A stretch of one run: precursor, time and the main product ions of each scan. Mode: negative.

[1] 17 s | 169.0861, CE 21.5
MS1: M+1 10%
strong (>30%): 125.0958 169.0860
medium (5-30%): 97.0640 125.0593 134.8931
weak (<5%): 53.0118 71.0489 123.0799

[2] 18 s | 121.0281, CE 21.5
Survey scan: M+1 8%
strong (>30%): 121.0282
medium (5-30%): 94.0285
weak (<5%): 82.0935 100.9245

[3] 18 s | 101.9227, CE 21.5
strong (>30%): 99.9243 101.9226

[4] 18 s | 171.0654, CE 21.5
strong (>30%): 127.0750 171.0648
medium (5-30%): 71.0918 71.0930 71.0969 71.1000 91.9817 109.0643 115.9193 127.1115

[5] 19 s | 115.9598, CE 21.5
strong (>30%): 99.9243
weak (<5%): 115.9577

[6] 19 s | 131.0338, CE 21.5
strong (>30%): 87.0436 99.9243 113.9249
medium (5-30%): 85.0641 98.9377 131.0336
weak (<5%): 54.9602

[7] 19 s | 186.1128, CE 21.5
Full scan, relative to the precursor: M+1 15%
strong (>30%): 125.0958 186.1126
medium (5-30%): 142.0942
weak (<5%): 99.9245 125.0591 142.8969 158.8918

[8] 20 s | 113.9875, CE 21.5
strong (>30%): 68.9942 69.9976 97.9299
medium (5-30%): 61.0093 113.9872

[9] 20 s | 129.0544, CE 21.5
strong (>30%): 84.9837 85.0279 99.9244 101.0231 129.0543
medium (5-30%): 84.9371

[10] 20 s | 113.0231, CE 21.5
strong (>30%): 68.9942

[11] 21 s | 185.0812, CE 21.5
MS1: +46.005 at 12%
strong (>30%): 141.0908 185.0814
medium (5-30%): 99.9243 116.9268 123.0800 125.0959 134.1399 140.8986 141.0551 156.8936

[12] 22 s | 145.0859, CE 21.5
strong (>30%): 100.9321 115.9193
medium (5-30%): 99.9242 101.9324 116.9194 116.9273
weak (<5%): 83.0487 101.0594 101.9387 132.9216

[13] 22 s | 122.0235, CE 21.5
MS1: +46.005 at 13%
strong (>30%): 94.0284 122.0234
medium (5-30%): 95.9442

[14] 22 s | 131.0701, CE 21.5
strong (>30%): 99.9243 113.9249
medium (5-30%): 85.0645 87.0437 131.0702
weak (<5%): 51.9201 98.1105 98.9377

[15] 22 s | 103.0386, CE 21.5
strong (>30%): 57.0330 100.9245 103.0385
medium (5-30%): 59.0122 75.8966 99.9244

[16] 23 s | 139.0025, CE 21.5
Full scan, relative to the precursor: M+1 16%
strong (>30%): 111.0073 139.0025
medium (5-30%): 51.0168 99.9237

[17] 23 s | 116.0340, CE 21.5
strong (>30%): 99.9243
weak (<5%): 71.0891 100.9246

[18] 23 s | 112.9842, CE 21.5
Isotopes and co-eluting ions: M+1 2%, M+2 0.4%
strong (>30%): 68.9942
medium (5-30%): 112.9842
weak (<5%): 70.4934

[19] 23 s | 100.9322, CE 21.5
strong (>30%): 99.9243 100.9246 100.9321
weak (<5%): 100.9660 101.0227

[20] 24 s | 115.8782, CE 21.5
strong (>30%): 99.9243

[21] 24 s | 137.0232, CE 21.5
strong (>30%): 93.0329 137.0230
medium (5-30%): 93.0444

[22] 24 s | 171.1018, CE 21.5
strong (>30%): 127.0751 171.1019
medium (5-30%): 59.0123 97.9295 109.0644 111.0802

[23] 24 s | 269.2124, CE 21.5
strong (>30%): 269.2122
medium (5-30%): 144.8679 153.0969 166.9174 229.1481

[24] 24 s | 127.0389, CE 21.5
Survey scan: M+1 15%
strong (>30%): 70.4031 70.4072 83.0488 127.0388
medium (5-30%): 53.0859 55.4566 92.5886 97.4608

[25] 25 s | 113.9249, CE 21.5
strong (>30%): 113.9249
medium (5-30%): 68.9943 69.9976 97.9299
weak (<5%): 70.0280

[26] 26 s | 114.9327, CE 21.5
strong (>30%): 99.9243 114.9327
medium (5-30%): 68.9942 71.0883 97.9297
weak (<5%): 59.0122 71.0488

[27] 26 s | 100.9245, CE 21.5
strong (>30%): 100.9246
medium (5-30%): 69.9098
weak (<5%): 69.9140

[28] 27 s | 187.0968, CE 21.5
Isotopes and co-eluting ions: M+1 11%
strong (>30%): 125.0958 187.0968
medium (5-30%): 159.8930
weak (<5%): 99.9245 113.9246 116.9272 126.0987 142.8969 143.8980 158.8920

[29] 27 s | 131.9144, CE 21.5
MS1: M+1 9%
strong (>30%): 115.9193
medium (5-30%): 70.0692 99.9242 100.9322
weak (<5%): 116.9269

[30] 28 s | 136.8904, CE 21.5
strong (>30%): 136.8905
medium (5-30%): 93.0331
weak (<5%): 99.9240 118.1099

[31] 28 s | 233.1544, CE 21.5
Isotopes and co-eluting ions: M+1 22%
strong (>30%): 233.1541
weak (<5%): 56.0680 73.9622 83.0487 135.9273 159.0649 188.9412

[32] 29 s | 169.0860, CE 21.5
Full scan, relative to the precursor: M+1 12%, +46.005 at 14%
strong (>30%): 125.0958 169.0862
medium (5-30%): 71.0486 97.0643 125.0593 134.8935
weak (<5%): 123.0800

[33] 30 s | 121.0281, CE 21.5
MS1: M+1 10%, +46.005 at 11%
strong (>30%): 121.0282
medium (5-30%): 94.0286
weak (<5%): 53.0237

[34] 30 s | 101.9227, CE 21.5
strong (>30%): 99.9243 101.9226
weak (<5%): 57.0328 60.9753 83.9296

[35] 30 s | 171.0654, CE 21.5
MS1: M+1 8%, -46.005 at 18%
strong (>30%): 69.9172 127.0749 171.0648
medium (5-30%): 95.8904 97.9302 109.0642 113.9250 127.1113 134.8930 136.8898

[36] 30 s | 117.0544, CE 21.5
strong (>30%): 99.9243
medium (5-30%): 73.0280 100.9244

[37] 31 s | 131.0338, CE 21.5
strong (>30%): 87.0437 99.9243 113.9249
medium (5-30%): 85.0643 131.0336
weak (<5%): 113.0230 121.8396

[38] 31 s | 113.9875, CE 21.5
strong (>30%): 68.9942 69.9976 97.9298
medium (5-30%): 80.0029 113.9877

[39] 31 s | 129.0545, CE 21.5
strong (>30%): 84.9835 85.0279 99.9243 114.1329 115.9191 129.0547

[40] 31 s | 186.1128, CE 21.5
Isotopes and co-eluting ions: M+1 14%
strong (>30%): 125.0958 186.1126
medium (5-30%): 158.8919
weak (<5%): 59.0124 99.9246 125.9524 142.8969

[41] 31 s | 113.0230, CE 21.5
strong (>30%): 68.9942

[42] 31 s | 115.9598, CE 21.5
strong (>30%): 99.9243

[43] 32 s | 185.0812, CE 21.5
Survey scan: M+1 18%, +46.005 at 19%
strong (>30%): 141.0909 185.0811
medium (5-30%): 99.9242 123.0800 125.0952 140.8987 141.9153 156.8937

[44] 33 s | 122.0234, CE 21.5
strong (>30%): 70.3319 94.0282 122.0234
medium (5-30%): 53.0313 60.1285 62.6310 70.3278

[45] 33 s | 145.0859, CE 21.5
strong (>30%): 100.9322 115.9193
medium (5-30%): 99.9243 101.9322 116.9193 116.9271
weak (<5%): 83.0486 101.0592 132.9219 145.0852

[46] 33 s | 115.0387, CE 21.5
strong (>30%): 99.9243
medium (5-30%): 97.9301
weak (<5%): 68.9942 71.0120 115.0385

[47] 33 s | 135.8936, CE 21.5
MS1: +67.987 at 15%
strong (>30%): 135.8935
medium (5-30%): 70.8318 99.9244
weak (<5%): 72.1176 75.4693 84.7189 108.5300 112.3305 131.5309

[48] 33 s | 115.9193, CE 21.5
strong (>30%): 115.9193
medium (5-30%): 99.9243

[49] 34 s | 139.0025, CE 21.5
strong (>30%): 111.0075 139.0028
medium (5-30%): 137.0070

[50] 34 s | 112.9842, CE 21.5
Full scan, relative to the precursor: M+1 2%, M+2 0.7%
strong (>30%): 68.9942
medium (5-30%): 112.9842
weak (<5%): 70.4944

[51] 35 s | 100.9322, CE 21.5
strong (>30%): 100.9321
weak (<5%): 83.9295

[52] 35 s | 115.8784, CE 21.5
strong (>30%): 99.9243
medium (5-30%): 70.4366

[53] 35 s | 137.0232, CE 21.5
strong (>30%): 93.0331 137.0231
medium (5-30%): 128.8546 134.9742

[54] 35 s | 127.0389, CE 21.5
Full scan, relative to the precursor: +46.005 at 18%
strong (>30%): 83.0485
medium (5-30%): 127.0384

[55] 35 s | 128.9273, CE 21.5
strong (>30%): 84.9836 85.0279 99.9243
medium (5-30%): 77.0638 85.0648 101.0229

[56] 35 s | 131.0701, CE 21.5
strong (>30%): 87.0437 99.9243 113.9249
medium (5-30%): 71.0889 71.0938 71.0970 85.0642 98.9372 113.0235 131.0700

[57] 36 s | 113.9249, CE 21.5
strong (>30%): 113.9249
medium (5-30%): 68.9942 69.9975 97.9298
weak (<5%): 70.0283

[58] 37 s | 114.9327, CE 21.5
strong (>30%): 99.9243 114.9327
medium (5-30%): 97.9297
weak (<5%): 68.9941 71.0486 71.0858

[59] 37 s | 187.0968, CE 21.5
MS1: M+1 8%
strong (>30%): 125.0958 187.0968
weak (<5%): 98.9374 113.9249 115.9194 126.0995 143.8978 158.8916 159.8924 169.0865

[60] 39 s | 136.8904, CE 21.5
strong (>30%): 136.8905
medium (5-30%): 70.0900 93.0329
weak (<5%): 57.0423 70.0941 74.9844 95.0480

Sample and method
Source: Solanum lycopersicum
Mass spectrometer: Thermo Q Exactive Plus Orbitrap
Study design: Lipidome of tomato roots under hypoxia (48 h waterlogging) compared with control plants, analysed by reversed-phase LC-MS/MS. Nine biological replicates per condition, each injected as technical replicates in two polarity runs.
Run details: strain: Moneymaker; method: C30 reversed phase, negative mode; material: roots; treatment: control (no waterlogging); extract: isopropanol/chloroform/methanol lipid extraction
Data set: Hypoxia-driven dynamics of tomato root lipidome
